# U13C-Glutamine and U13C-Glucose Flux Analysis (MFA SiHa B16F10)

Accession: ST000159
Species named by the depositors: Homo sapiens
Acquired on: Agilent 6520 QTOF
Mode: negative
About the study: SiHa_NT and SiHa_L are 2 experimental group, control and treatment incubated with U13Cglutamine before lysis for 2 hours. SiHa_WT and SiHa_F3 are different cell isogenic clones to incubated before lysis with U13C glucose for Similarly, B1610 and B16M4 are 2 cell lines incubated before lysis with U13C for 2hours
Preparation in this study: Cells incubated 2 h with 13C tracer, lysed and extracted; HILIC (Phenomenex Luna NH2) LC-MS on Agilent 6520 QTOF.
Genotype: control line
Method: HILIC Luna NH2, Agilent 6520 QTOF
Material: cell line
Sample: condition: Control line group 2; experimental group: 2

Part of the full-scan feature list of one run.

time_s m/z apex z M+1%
1019 635.133 1.3e3 - -
1019 637.141 9.8e2 - -
1020 616.159 2.8e3 - -
1020 390.250 1.1e3 - -
1020 435.279 9.3e2 - -
1020 448.267 8.6e2 - -
1020 489.282 8.5e2 - -
1021 210.923 2.4e3 - -
1021 370.868 1.9e3 - -
1021 233.046 1.8e3 - -
1021 285.097 1.1e3 - -
1021 636.134 9.8e2 - -
1022 432.264 1.4e3 - -
1022 311.092 1.0e3 - -
1023 311.902 1.1e3 - -
1024 294.890 2.0e3 - -
1024 198.914 9.2e2 - -
1025 404.232 9.0e2 - -
1026 771.319 1.7e3 1 45
1026 193.053 1.2e3 - -
1026 291.029 9.8e2 - -
1027 307.080 2.1e3 - -
1027 459.305 1.2e3 - -
1027 257.923 9.0e2 - -
1028 214.926 1.7e3 - -
1028 118.952 1.5e3 - -
1028 436.970 1.2e3 - -
1028 372.861 1.1e3 - -
1029 294.884 2.3e3 - -
1029 214.931 1.6e3 - -
1029 338.892 1.5e3 - -
1029 330.901 1.5e3 - -
1029 285.100 1.3e3 - -
1029 291.033 1.0e3 - -
1029 247.054 1.0e3 - -
1029 272.093 8.7e2 - -
1030 252.924 2.4e3 - -
1030 474.842 1.2e3 - -
1030 254.956 1.0e3 - -
1030 390.863 1.0e3 - -
